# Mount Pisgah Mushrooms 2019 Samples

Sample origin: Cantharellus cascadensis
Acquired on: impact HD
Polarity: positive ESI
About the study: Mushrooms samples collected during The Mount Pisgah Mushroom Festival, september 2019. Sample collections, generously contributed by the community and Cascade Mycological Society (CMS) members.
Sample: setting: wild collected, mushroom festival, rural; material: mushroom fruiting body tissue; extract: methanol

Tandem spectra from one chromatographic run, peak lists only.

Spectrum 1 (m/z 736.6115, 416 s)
strong (>30%): 474.3748 736.6104
medium (5-30%): 236.1348 456.3645 475.3785 498.3760 597.4860 619.4694 620.4720 717.4489
weak (<5%): 120.9422 144.0801 237.1382 457.2889 457.3685 476.3815 480.3640 481.3689 499.3791 598.4908 621.4785 718.4507 733.5846

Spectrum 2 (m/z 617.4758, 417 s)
strong (>30%): 207.0826 614.4479 615.4523 617.4745
medium (5-30%): 208.0857 331.1783 332.1819 333.1857 335.2101 430.3318 477.9857 540.0035
weak (<5%): 558.0126

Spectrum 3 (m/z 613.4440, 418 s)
strong (>30%): 207.0824 331.1782 613.4435
medium (5-30%): 332.1819 429.3284
weak (<5%): 208.0856 305.2329 313.1662 430.3321 595.4311

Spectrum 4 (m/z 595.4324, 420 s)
strong (>30%): 593.4175 595.4319
medium (5-30%): 293.1992 313.1667 314.1677 315.1835 317.1982
weak (<5%): 294.2018 316.1842

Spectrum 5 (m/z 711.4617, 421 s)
strong (>30%): 179.1242 277.2042 613.4827 614.4861
medium (5-30%): 121.0775 135.0946 161.1124 180.1286 278.2079 295.2159 351.2449 575.5015 615.4847
weak (<5%): 99.0551 107.0611 151.0907 259.1932 263.2239 599.5041 708.5776

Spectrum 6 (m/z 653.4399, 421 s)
strong (>30%): 361.1902
medium (5-30%): 362.1930 375.2417 653.4424

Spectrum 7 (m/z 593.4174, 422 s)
strong (>30%): 593.4161
medium (5-30%): 313.1667 314.1704
weak (<5%): 291.1835 293.1950 315.1834 591.4606

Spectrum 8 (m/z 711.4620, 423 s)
strong (>30%): 179.1244 277.2039 575.5035 613.4813 614.4852
medium (5-30%): 109.0770 121.0769 135.0946 149.1121 151.0912 161.1127 163.1255 180.1293 263.2242 278.2077 295.2166 337.2661 351.2450 474.3734 599.5027 615.4883
weak (<5%): 95.0597 472.3602

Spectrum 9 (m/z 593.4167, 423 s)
strong (>30%): 313.1671 593.4177
medium (5-30%): 95.0600 277.2064 293.1948 295.2693 309.2007 310.2980 311.2935 314.1727 315.1842 316.1831 317.2001 591.4185
weak (<5%): 81.0410 107.0593 119.0635 135.0936 137.0707 149.0740 161.1124 175.0930 177.1105 195.0837 279.2147 319.2193 335.2154 493.3882 590.3992 590.4332 591.2796

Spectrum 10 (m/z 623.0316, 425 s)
strong (>30%): 540.0039 623.0320
medium (5-30%): 221.1002 331.9456 347.1710 351.9561 393.9625 413.9708 415.9693 433.2982 455.9795 457.9731 475.9913 477.9843 541.0068 558.0164 621.4166
weak (<5%): 274.9212 292.9147 329.1608 333.9434 347.2127

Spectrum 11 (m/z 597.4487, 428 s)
strong (>30%): 597.4484
medium (5-30%): 317.1984 595.4319
weak (<5%): 291.1833 313.1658 318.2010 319.2146 320.2191

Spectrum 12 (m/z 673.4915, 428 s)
strong (>30%): 575.5031 576.5076
medium (5-30%): 81.0426 123.0930 154.9900 239.2225 263.2228 313.2635 335.2101 391.2417 545.3798 577.5110 670.4747 671.4868
weak (<5%): 109.0781 337.2657

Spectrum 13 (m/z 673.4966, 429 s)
strong (>30%): 575.5020 673.5033
medium (5-30%): 263.2236 335.2106 576.5067 577.5065 670.4752 671.4850
weak (<5%): 81.0427 95.0595 109.0765 123.0939 154.9902 239.2240 313.2635 336.2157 337.2645 391.2408 545.3805 583.3964

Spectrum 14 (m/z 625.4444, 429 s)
strong (>30%): 221.0990 622.0289 625.4447
medium (5-30%): 345.1947 346.1968 427.3115 477.9840 540.0042 623.0320
weak (<5%): 222.1033 558.0154

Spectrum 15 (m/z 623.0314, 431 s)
strong (>30%): 477.9862 540.0044 623.0331
medium (5-30%): 289.9346 331.9436 351.9547 393.9646 413.9718 415.9629 455.9842 457.9821 475.9893 541.0079 558.0178
weak (<5%): 273.1734 313.1675 345.1938 347.1721 373.9556 411.9749 478.9810 620.4489 621.4254

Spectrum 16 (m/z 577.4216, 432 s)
strong (>30%): 299.1869 301.2016
medium (5-30%): 95.0600 300.1910 302.2060 575.5047
weak (<5%): 279.2166

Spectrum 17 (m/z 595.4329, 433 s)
strong (>30%): 313.1690 317.1998 595.4332
medium (5-30%): 109.0780 135.0951 295.2114 314.1697 318.2019 319.2157 321.1699 555.4469 556.4442 593.4145
weak (<5%): 165.1102 171.0967 173.1189 187.1340 273.1739 592.4854 593.3329

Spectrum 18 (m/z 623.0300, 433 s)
strong (>30%): 477.9860 540.0039 623.0315
medium (5-30%): 289.9306 331.9433 347.1732 351.9483 393.9631 395.9610 413.9710 415.9663 455.9832 475.9881 541.0068 558.0167 621.4192
weak (<5%): 333.9384 353.9477 373.9543 457.9827

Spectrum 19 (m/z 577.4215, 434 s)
strong (>30%): 299.1872 301.2003
medium (5-30%): 95.0583 293.2008 300.1907 575.5048 577.4157
weak (<5%): 277.2082 302.2037 575.4235

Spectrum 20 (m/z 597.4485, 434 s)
strong (>30%): 317.1990 597.4492
medium (5-30%): 313.1664 318.1982 595.4336
weak (<5%): 109.0781 293.1999 315.1810 319.2075 321.1710 555.4362 556.4368

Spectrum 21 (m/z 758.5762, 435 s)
strong (>30%): 184.0552
medium (5-30%): 575.5009 576.5065 671.5240 758.5809
weak (<5%): 498.3758

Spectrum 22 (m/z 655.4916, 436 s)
strong (>30%): 655.4918
medium (5-30%): 282.2685 638.6100 653.4749
weak (<5%): 121.0747 124.0602 132.0789 151.1253 252.2557 264.2567 265.2491 268.2490 283.2704 300.2782 309.2625 318.2895 319.2120 320.2159 337.2624 356.3447 371.2119 372.2144 373.2191 375.2419 376.2406 377.2604 543.3674 561.4913 617.4087 619.4384 620.5930 621.5917 639.6058 652.4627 652.5273 653.3688

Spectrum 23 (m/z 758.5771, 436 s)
strong (>30%): 184.0549
medium (5-30%): 185.0574 498.3762 575.5034 576.5040 671.5260 758.5872
weak (<5%): 672.5292

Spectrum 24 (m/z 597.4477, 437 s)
strong (>30%): 313.1661 595.4332 597.4460
medium (5-30%): 314.1716 317.1970
weak (<5%): 497.2757

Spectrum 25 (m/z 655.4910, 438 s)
strong (>30%): 653.4767 655.4916
medium (5-30%): 264.2536 265.2426 282.2677 300.2781 317.1960 319.2123 377.2610 620.6014 638.6089 639.6149
weak (<5%): 124.0620 301.2837 337.2618 375.2425 652.4547

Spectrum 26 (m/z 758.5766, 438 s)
strong (>30%): 184.0552
medium (5-30%): 185.0566 498.3783 575.5023 671.5242 672.5270 758.5803
weak (<5%): 576.5049 601.5154

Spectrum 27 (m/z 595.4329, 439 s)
strong (>30%): 313.1664 595.4327
medium (5-30%): 314.1709 317.1992
weak (<5%): 291.1839 310.2975

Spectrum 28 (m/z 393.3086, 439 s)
strong (>30%): 268.1692 269.1739 393.3080
medium (5-30%): 215.1273 224.1403 241.1476 253.1458 254.1511 267.1624
weak (<5%): 109.0769 183.0981 197.1151 199.0942 270.1779

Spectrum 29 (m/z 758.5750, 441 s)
strong (>30%): 184.0547
medium (5-30%): 185.0581 477.1943 498.3739 575.5028 576.5071 601.5162 671.5238 758.5817
weak (<5%): 599.5002 672.5265

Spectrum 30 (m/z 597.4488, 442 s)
strong (>30%): 317.1982 597.4474
medium (5-30%): 318.2026 319.2141 497.3545
weak (<5%): 321.2286 595.4318

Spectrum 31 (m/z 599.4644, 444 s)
strong (>30%): 599.4642
medium (5-30%): 317.1988 597.4495
weak (<5%): 121.0801 135.0934 153.1066 221.0990 277.2054 295.2145 316.1876 318.2038 319.2135 320.2171 321.2315 345.2003

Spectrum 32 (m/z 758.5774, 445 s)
strong (>30%): 184.0549
medium (5-30%): 185.0576 477.1950 498.3758 575.5043 599.5024 671.5220 672.5222
weak (<5%): 601.5159

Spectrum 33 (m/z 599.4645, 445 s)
strong (>30%): 599.4638
medium (5-30%): 317.1991 319.2143
weak (<5%): 221.1001 318.2015 320.2183 321.2289 597.4462

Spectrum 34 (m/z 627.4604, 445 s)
strong (>30%): 221.0998 345.1952 627.4579
medium (5-30%): 222.1017 273.1738 346.1979 349.2265 429.3287 625.4449
weak (<5%): 305.2352 347.1756 347.2070 624.0348

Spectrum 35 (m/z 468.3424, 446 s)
strong (>30%): 342.2707 343.2763 397.3030 468.3424
medium (5-30%): 125.1111 131.0621 133.0789 157.0808 191.1136 218.1380 300.2248 328.2503 344.2786 398.3070 407.2841 440.3444 450.3323
weak (<5%): 83.0577 86.0316 145.0791 164.0877 176.0903 187.1320 195.1003 216.1208 219.1373 227.1673 255.1619 257.2127 272.1881 273.1724 281.2125 344.2184 379.2949

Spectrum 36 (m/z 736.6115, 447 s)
strong (>30%): 474.3755 736.6111
medium (5-30%): 236.1346 456.3630 475.3782 498.3758 637.4789
weak (<5%): 144.0804 457.3635 476.3836 480.3651 481.3676 499.3789 621.4834 638.4838 719.4612

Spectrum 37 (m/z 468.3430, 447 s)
strong (>30%): 342.2700 343.2757 397.3030 468.3436
medium (5-30%): 125.1086 131.0625 133.0788 187.1322 218.1370 257.2148 300.2209 328.2564 344.2829 398.3073 407.2906 450.3342
weak (<5%): 69.0414 109.0783 124.0533 143.0639 145.0785 159.0964 163.0875 163.1272 164.0879 191.1127 192.1232 199.1294 201.1467 217.1308 219.1416 255.1648 282.2166 301.2261 344.2118 451.3341

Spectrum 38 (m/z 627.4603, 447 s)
strong (>30%): 221.0997 345.1922 627.4602
medium (5-30%): 107.0621 222.1070 273.1717 339.2785 346.1979 349.2251 429.3298 611.4661 624.0338 625.4547
weak (<5%): 109.0763 121.0396 133.0790 147.0564 149.0719 265.0891 265.2365 274.1722 275.1930 305.2352 331.1726 347.2007 348.2188 355.2050 369.1994 430.3378 624.4648 625.0372 625.5454

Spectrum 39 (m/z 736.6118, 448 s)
strong (>30%): 474.3749 736.6110
medium (5-30%): 236.1351 456.3640 475.3782 498.3761 637.4810
weak (<5%): 144.0806 457.3663 476.3813 480.3636 499.3771 621.4865 638.4824

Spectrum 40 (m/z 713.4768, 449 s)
strong (>30%): 595.4691 596.4755 597.4839 612.4650 615.5001 616.5018 617.4545 693.4510
medium (5-30%): 81.0428 95.0586 109.0740 120.9425 135.0928 145.0817 147.0979 149.1118 179.1254 259.1928 261.2094 263.2257 277.2031 279.2184 317.2369 337.2606 461.2043 573.4852 574.4871 575.4976 598.4938 599.5081 613.4747 614.4852 618.4546 643.5245 694.4529 710.5837
